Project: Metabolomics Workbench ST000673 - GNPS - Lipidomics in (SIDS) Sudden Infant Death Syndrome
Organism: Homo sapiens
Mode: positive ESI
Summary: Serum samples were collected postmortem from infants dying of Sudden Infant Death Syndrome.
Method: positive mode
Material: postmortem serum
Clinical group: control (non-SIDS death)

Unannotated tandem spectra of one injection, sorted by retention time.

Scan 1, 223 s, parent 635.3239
strong (>30%): 579.263 635.324
medium (5-30%): 467.141 523.196 618.179
weak (<5%): 163.113 219.170 335.174 411.078 413.257

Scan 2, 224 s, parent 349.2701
strong (>30%): 349.271
weak (<5%): 254.913 265.164 286.945 287.063 296.909 314.927 331.958 332.001 332.214

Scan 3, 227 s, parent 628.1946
strong (>30%): 355.069 371.100 628.191
medium (5-30%): 223.063 266.998 281.050 297.082 341.017 429.087 445.118

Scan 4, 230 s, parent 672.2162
strong (>30%): 672.213
medium (5-30%): 59.063 467.369 483.365 495.417 547.018 547.043 559.058 614.171 655.475

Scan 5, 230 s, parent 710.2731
strong (>30%): 710.272
medium (5-30%): 100.113 135.062 487.208 537.016 599.021 599.048 650.124
weak (<5%): 525.004 537.036

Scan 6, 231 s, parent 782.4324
strong (>30%): 184.073
medium (5-30%): 125.001 519.341 546.257 722.214 722.429 723.488 726.370 764.556

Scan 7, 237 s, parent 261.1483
strong (>30%): 98.976 99.981 140.003 141.006 158.998 159.032 159.999
medium (5-30%): 160.032 220.058 220.096

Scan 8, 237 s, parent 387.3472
strong (>30%): 173.127 369.339 387.344
medium (5-30%): 85.067 131.080 267.267 286.176 327.068 370.194 370.352

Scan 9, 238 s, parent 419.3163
strong (>30%): 149.025 365.318 383.330 419.320
medium (5-30%): 71.089 127.150 239.181 275.167 289.259 401.337

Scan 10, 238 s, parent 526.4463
strong (>30%): 88.114 526.445
medium (5-30%): 341.183 473.436 491.439 509.450
weak (<5%): 133.087 227.202 327.200 509.406

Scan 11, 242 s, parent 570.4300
strong (>30%): 570.424
medium (5-30%): 177.091 385.205 489.463 517.456 535.467 553.474
weak (<5%): 133.084 371.211 499.445

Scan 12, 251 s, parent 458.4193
strong (>30%): 88.113 458.423
medium (5-30%): 315.179 357.272 391.364 398.293 423.394 441.271 441.305 441.385

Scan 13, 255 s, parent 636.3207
strong (>30%): 619.293
medium (5-30%): 589.283 636.320
weak (<5%): 117.010 533.220 563.231

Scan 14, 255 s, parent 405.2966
strong (>30%): 149.023 405.303
medium (5-30%): 57.072 71.088 275.165 388.331
weak (<5%): 85.104 113.135 261.151 279.157

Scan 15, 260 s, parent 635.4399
strong (>30%): 635.441
medium (5-30%): 59.064 184.073 618.187
weak (<5%): 500.158 573.175 617.187 618.157

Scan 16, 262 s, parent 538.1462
strong (>30%): 207.031 223.063 281.050 521.113 538.143
medium (5-30%): 297.082 299.059 397.367 415.043 503.107

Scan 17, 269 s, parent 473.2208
strong (>30%): 417.158 473.220
medium (5-30%): 147.019 229.002 305.032 361.095
weak (<5%): 147.116 159.021 165.031 210.991

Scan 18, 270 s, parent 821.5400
strong (>30%): 350.170 568.338 786.502
medium (5-30%): 184.072 219.173 384.151 638.485 762.464 804.509
weak (<5%): 602.321

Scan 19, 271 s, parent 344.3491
strong (>30%): 327.077 344.349
medium (5-30%): 98.985 174.992 251.000 327.005 327.199
weak (<5%): 153.074 215.025 251.048

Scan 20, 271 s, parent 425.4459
strong (>30%): 88.113
medium (5-30%): 88.078 239.147 240.153 425.441
weak (<5%): 89.061 133.085 327.283 408.324 408.404

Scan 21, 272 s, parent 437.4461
strong (>30%): 100.112 420.166 437.443
medium (5-30%): 149.024 377.198 392.286 419.395 420.323
weak (<5%): 71.087 83.088

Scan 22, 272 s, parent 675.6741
strong (>30%): 184.073 338.343 616.174 675.682
medium (5-30%): 185.075 186.078 321.311
weak (<5%): 303.299 615.192 615.425

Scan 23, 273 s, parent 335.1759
strong (>30%): 335.178
medium (5-30%): 149.026 215.145 243.174 256.962 271.204 279.115 283.144
weak (<5%): 159.083 223.050

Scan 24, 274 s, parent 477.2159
strong (>30%): 279.114 335.176 361.096 417.159
medium (5-30%): 215.142 223.052 271.205 305.034 477.215
weak (<5%): 213.164

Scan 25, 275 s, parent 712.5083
strong (>30%): 712.509
medium (5-30%): 88.114 643.289
weak (<5%): 74.067 88.076 89.121 119.084 621.309 694.334 694.368

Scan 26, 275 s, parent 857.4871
strong (>30%): 643.286 797.428 857.484
medium (5-30%): 579.261
weak (<5%): 219.178 237.110 361.101 467.242 599.503 797.495

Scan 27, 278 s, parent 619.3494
strong (>30%): 602.343

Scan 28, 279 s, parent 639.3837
strong (>30%): 566.248 622.310
medium (5-30%): 272.209 335.176 336.180 453.121 454.125 509.183 510.186 565.246

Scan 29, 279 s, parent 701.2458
strong (>30%): 643.290 701.245
weak (<5%): 80.950 184.070 660.297

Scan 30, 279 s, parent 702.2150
strong (>30%): 341.016 355.068 371.100 429.086 445.118 702.210
medium (5-30%): 223.062 266.998 281.050 667.176

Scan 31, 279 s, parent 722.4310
strong (>30%): 621.308
medium (5-30%): 102.128 509.182 565.246
weak (<5%): 271.205 279.114 335.178 433.152 453.121

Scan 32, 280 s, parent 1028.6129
strong (>30%): 621.308 638.333
medium (5-30%): 565.246 1028.611
weak (<5%): 335.176 391.285 509.183

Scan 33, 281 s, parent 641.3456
strong (>30%): 624.318
medium (5-30%): 511.191 512.194 567.253 568.256 641.345
weak (<5%): 455.128 456.131 510.188 623.316

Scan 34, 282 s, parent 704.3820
strong (>30%): 343.015 355.069 356.070 357.067 371.100 373.098 431.087 447.118 644.295 669.172

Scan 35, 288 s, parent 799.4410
strong (>30%): 799.443
medium (5-30%): 781.554
weak (<5%): 184.073 185.076 219.174 234.094 391.282 392.287 525.219 743.378

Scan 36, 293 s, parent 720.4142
strong (>30%): 720.412
medium (5-30%): 100.113 184.072
weak (<5%): 83.088 465.354 466.336 466.350 621.302 621.328 702.552

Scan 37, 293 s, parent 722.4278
strong (>30%): 722.423
medium (5-30%): 102.129 621.309
weak (<5%): 97.078 100.116 101.113 660.697 662.479 720.082

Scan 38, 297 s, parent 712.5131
strong (>30%): 712.514
medium (5-30%): 88.113
weak (<5%): 74.102

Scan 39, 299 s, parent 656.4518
strong (>30%): 639.421 656.457
medium (5-30%): 119.085 266.182 309.034 383.246 467.372 591.377 621.421 639.473

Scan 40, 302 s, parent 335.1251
strong (>30%): 335.126
medium (5-30%): 256.971
weak (<5%): 149.022 194.914 209.099 228.207 234.154 251.067 271.203 274.943

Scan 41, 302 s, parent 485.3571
strong (>30%): 485.355
medium (5-30%): 365.264 444.340 468.401
weak (<5%): 100.111 256.263 425.284 425.309 450.398 467.338

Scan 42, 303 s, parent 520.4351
strong (>30%): 88.114 520.433
medium (5-30%): 102.128 503.309 503.332
weak (<5%): 88.076 100.112 297.175 386.294 447.257

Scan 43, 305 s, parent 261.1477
strong (>30%): 98.976 140.001 141.003 158.994 160.000 160.040 201.022 201.067
medium (5-30%): 99.981 159.032

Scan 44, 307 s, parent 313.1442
strong (>30%): 91.057 149.023 205.086 313.146
medium (5-30%): 65.039 239.065
weak (<5%): 102.093 170.115 184.102 239.083

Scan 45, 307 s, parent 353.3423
strong (>30%): 69.072 210.091 236.201 270.141 336.246 336.275
medium (5-30%): 81.073 156.103

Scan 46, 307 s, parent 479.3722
strong (>30%): 88.113 479.374
medium (5-30%): 89.116 367.282
weak (<5%): 88.077 89.078

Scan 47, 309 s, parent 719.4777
strong (>30%): 184.073 219.175 616.408 702.443 719.475
medium (5-30%): 496.277 496.299 646.374
weak (<5%): 465.339 697.513

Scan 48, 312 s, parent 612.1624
strong (>30%): 281.050 297.082 355.068 612.162
medium (5-30%): 207.032 223.063 267.000 299.062 373.081 595.136

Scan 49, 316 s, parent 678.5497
strong (>30%): 184.072 678.547
medium (5-30%): 185.076 186.076 617.175 618.179
weak (<5%): 86.095 580.535 618.207 661.445

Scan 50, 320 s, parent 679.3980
strong (>30%): 184.073 679.393
medium (5-30%): 59.064 185.076 619.178 621.347
weak (<5%): 677.248 677.327

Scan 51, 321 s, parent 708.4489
strong (>30%): 88.113 525.497 621.342 649.496
medium (5-30%): 259.211 524.507 525.519 593.516

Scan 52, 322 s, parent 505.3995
strong (>30%): 505.404
medium (5-30%): 59.063 418.244 445.370 470.379
weak (<5%): 432.275

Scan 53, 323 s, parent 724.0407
strong (>30%): 540.474 541.478 664.467 665.470
medium (5-30%): 724.038
weak (<5%): 146.982 500.480 501.479 666.468 722.208

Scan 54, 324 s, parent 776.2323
strong (>30%): 355.070 371.101 776.229
medium (5-30%): 281.050 297.081 341.018 429.088 445.119 503.106 741.193

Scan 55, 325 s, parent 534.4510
strong (>30%): 88.113 534.446
medium (5-30%): 88.076 363.169 475.308 517.342
weak (<5%): 102.094 185.145 397.036 409.075

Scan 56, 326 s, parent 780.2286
strong (>30%): 780.226
medium (5-30%): 283.047 357.067 372.102 373.098 374.100 375.097 431.085 447.117 745.189

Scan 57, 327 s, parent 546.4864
strong (>30%): 100.113
medium (5-30%): 83.087 528.369
weak (<5%): 88.113 529.372

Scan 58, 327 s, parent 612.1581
strong (>30%): 281.054 355.068 595.135 612.157
medium (5-30%): 207.029 223.066 266.998 281.041 297.083 595.352

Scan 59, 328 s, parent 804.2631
strong (>30%): 804.261
medium (5-30%): 184.072 621.479 787.545
weak (<5%): 219.174 220.180 413.268 414.270 723.538 745.484

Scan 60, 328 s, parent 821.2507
strong (>30%): 821.254
medium (5-30%): 59.063
weak (<5%): 59.071 184.070 355.073 451.308 723.530 723.550 724.540 762.482

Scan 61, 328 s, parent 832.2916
strong (>30%): 832.291
medium (5-30%): 74.098 184.071 579.523 609.259 609.271 700.539 749.526 773.502 815.434

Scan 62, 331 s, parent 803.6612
strong (>30%): 219.174 220.177 786.530
medium (5-30%): 221.180
weak (<5%): 184.071 203.141 204.145 730.468

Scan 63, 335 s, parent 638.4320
strong (>30%): 621.307 638.431
medium (5-30%): 88.114 509.185 565.248
weak (<5%): 271.211 279.112 335.177 453.131 636.410

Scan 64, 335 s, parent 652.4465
strong (>30%): 652.446
medium (5-30%): 102.130
weak (<5%): 101.107 101.116 184.078 439.204 551.329 635.355 635.378 635.401

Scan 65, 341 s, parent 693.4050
strong (>30%): 693.412
medium (5-30%): 184.072 633.178 635.345
weak (<5%): 343.958 413.248 578.534 582.230 633.152 676.374

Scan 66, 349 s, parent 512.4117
strong (>30%): 327.199 512.415
medium (5-30%): 89.060 133.085 177.110 495.389
weak (<5%): 195.114 239.152 267.185 283.171

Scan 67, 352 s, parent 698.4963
strong (>30%): 413.332 547.400 638.152 681.466 698.496
medium (5-30%): 119.086 267.268 518.474 529.393 594.168

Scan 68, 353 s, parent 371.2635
strong (>30%): 362.260 371.264
medium (5-30%): 59.063 162.951 222.015 264.267 268.273
weak (<5%): 129.057 354.203 354.371

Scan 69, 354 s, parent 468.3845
strong (>30%): 283.175 468.388
medium (5-30%): 89.061 133.086 177.112 451.366
weak (<5%): 239.152 451.335 451.436 451.453

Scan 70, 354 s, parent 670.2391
strong (>30%): 355.073 371.106 387.194 653.433 653.472 670.232
medium (5-30%): 281.052 331.125 519.372 593.150

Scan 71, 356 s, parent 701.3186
strong (>30%): 184.074
medium (5-30%): 641.176

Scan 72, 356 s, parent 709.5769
strong (>30%): 650.505 709.580
medium (5-30%): 526.517
weak (<5%): 88.115 496.504 502.499 520.506 703.564

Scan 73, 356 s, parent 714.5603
strong (>30%): 184.073 666.482 703.572
medium (5-30%): 542.490 573.487 704.578 714.554
weak (<5%): 520.509 543.492 667.489

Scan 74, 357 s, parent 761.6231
strong (>30%): 703.573
medium (5-30%): 184.073

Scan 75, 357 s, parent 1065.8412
strong (>30%): 703.573 725.554 1065.842
medium (5-30%): 184.073 666.478 704.572
weak (<5%): 542.497 685.556 726.553 726.574

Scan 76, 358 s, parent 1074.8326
strong (>30%): 1074.833
weak (<5%): 693.510 694.018 703.591 722.550 723.048 723.551 814.578 815.070 866.522

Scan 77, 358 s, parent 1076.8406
strong (>30%): 725.554 1076.836
medium (5-30%): 542.494 666.479 726.559
weak (<5%): 667.487

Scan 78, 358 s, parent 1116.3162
strong (>30%): 725.549 726.559 1116.320
medium (5-30%): 542.485 543.493 666.483 667.501 727.564 803.544 804.509

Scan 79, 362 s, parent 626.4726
strong (>30%): 281.211 385.272 626.476
medium (5-30%): 311.236 355.067 371.101 591.441 609.444
weak (<5%): 189.163 293.230

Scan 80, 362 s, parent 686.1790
strong (>30%): 355.069 371.101 686.179
medium (5-30%): 223.062 266.998 281.051 297.082 429.087
weak (<5%): 341.019 373.079

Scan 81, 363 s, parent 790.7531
strong (>30%): 369.351 404.388 607.468 703.573 731.461
medium (5-30%): 184.073 605.547 649.515 778.533 782.566

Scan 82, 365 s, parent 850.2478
strong (>30%): 355.070 371.101 445.120 850.248
medium (5-30%): 266.999 281.051 341.018 429.089 503.107 815.212

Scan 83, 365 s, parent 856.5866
strong (>30%): 856.581
medium (5-30%): 184.072
weak (<5%): 357.068 359.068 375.100 449.119 579.534 757.555 783.566 821.204

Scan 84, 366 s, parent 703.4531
strong (>30%): 184.073
medium (5-30%): 703.449
weak (<5%): 86.097 125.000 685.561 701.328

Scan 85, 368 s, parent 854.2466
strong (>30%): 854.247
medium (5-30%): 355.071 356.071 357.069 371.102 372.102 373.099 431.087 447.121 819.205

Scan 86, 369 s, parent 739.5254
strong (>30%): 739.522
medium (5-30%): 556.507 680.498 727.564
weak (<5%): 59.063 568.502 668.501 692.500 725.562 726.559

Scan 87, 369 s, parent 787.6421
strong (>30%): 184.073 729.588
medium (5-30%): 727.565
weak (<5%): 185.076 207.997 580.533 602.514 668.490 700.496 728.513

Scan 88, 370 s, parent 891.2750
strong (>30%): 833.578 891.269
medium (5-30%): 631.547 705.593 725.053 787.505 814.507 814.525 832.586 833.617

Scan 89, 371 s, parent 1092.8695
strong (>30%): 727.571 728.574 729.581 751.568 752.571
medium (5-30%): 668.493 692.484 705.599 728.515 729.526

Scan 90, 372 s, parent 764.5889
strong (>30%): 579.533
medium (5-30%): 623.503 706.539
weak (<5%): 184.073 253.253 327.290 340.285

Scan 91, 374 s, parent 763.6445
strong (>30%): 705.586
medium (5-30%): 184.074 623.493
weak (<5%): 577.519 578.520 579.533 622.564 623.516 703.577

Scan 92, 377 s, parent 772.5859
strong (>30%): 581.540 582.545 583.544
medium (5-30%): 184.074 385.272 580.534 680.501 717.590 739.567 755.558

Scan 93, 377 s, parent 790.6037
strong (>30%): 732.552 782.566
medium (5-30%): 184.073 605.549 649.516
weak (<5%): 717.578

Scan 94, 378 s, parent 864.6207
strong (>30%): 806.565
medium (5-30%): 184.073 864.619

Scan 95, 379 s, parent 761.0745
strong (>30%): 184.073 717.587 739.564
medium (5-30%): 185.077 186.077 556.504 680.500 740.575 745.477 761.064

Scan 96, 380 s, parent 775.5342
strong (>30%): 184.073 717.588
medium (5-30%): 465.343
weak (<5%): 124.999 195.000 519.395 616.175 634.519 757.636 773.151

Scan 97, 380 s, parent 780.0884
strong (>30%): 184.073 758.565 759.571 760.573
medium (5-30%): 185.076 597.480 721.474
weak (<5%): 146.983 575.498 761.575

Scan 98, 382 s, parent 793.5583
strong (>30%): 782.567
medium (5-30%): 184.073 621.486 745.475 783.571 784.576
weak (<5%): 652.529 781.555 785.574 786.584

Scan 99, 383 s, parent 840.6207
strong (>30%): 782.566
medium (5-30%): 184.073 655.563 840.614

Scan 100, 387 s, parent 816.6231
strong (>30%): 758.566
medium (5-30%): 184.073 808.580 816.615

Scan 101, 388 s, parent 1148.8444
strong (>30%): 758.568 759.566 780.546 781.546 1148.836
medium (5-30%): 184.072 721.477 782.547 782.580
weak (<5%): 597.479

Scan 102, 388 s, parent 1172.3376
strong (>30%): 780.544 782.563 804.550 1172.328
medium (5-30%): 721.479 758.569 781.550 805.564 806.562 828.538

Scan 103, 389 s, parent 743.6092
strong (>30%): 184.073 602.521 743.598
medium (5-30%): 601.518
weak (<5%): 628.536

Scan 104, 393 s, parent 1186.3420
strong (>30%): 806.565 1186.346
medium (5-30%): 780.547 781.554 782.571 784.581 804.551 807.568 808.578 830.567

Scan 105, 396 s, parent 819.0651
strong (>30%): 184.073 760.580 806.567 807.564 819.066
medium (5-30%): 624.499 731.591 780.552 808.552 808.581

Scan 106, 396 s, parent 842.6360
strong (>30%): 784.583
medium (5-30%): 184.073 842.633

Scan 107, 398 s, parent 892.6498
strong (>30%): 834.596
medium (5-30%): 184.072 809.592 892.653
weak (<5%): 568.565 651.527 807.567 807.590 808.568 832.539

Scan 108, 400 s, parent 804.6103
strong (>30%): 184.073 621.482 745.473 746.567
medium (5-30%): 599.501 731.601 782.568 783.578 784.584
weak (<5%): 717.559

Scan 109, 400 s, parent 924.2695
strong (>30%): 355.069 924.266
medium (5-30%): 281.050 341.017 371.101 429.088 445.119 889.228
weak (<5%): 503.106 519.138

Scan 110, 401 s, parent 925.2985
strong (>30%): 341.016 355.069 356.070 371.101 372.101 429.087 430.089 445.119 446.119 890.229

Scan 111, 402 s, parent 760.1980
strong (>30%): 184.073 355.070 371.101 760.197
medium (5-30%): 185.076 223.065 281.051 429.088 731.602 753.589

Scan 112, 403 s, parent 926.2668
strong (>30%): 926.265
medium (5-30%): 355.068 356.069 357.069 371.101 372.101 373.102 429.087 431.087 891.225

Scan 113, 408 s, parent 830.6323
strong (>30%): 772.581 830.629
medium (5-30%): 184.072 647.496 743.573 771.491
weak (<5%): 227.126 399.239 483.365 625.511

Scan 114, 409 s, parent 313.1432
strong (>30%): 91.057 149.024
medium (5-30%): 205.086 313.148
weak (<5%): 81.071 91.084 128.032 212.120 212.148 271.149

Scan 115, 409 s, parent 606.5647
strong (>30%): 606.565
medium (5-30%): 239.149 311.252 363.287 571.470 589.478
weak (<5%): 133.086 285.244 307.224 335.260

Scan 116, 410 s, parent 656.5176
strong (>30%): 335.259 337.274 591.381 656.525
medium (5-30%): 309.047 359.254 621.426 621.461 639.480 639.510

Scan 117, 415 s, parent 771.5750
strong (>30%): 760.582
medium (5-30%): 184.073 599.495 723.486 761.584
weak (<5%): 146.982 185.077 504.339 577.516 630.542

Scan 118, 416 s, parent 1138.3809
strong (>30%): 733.616 734.613 755.600 756.558 760.585 782.565
medium (5-30%): 184.073 734.565 756.599 761.577
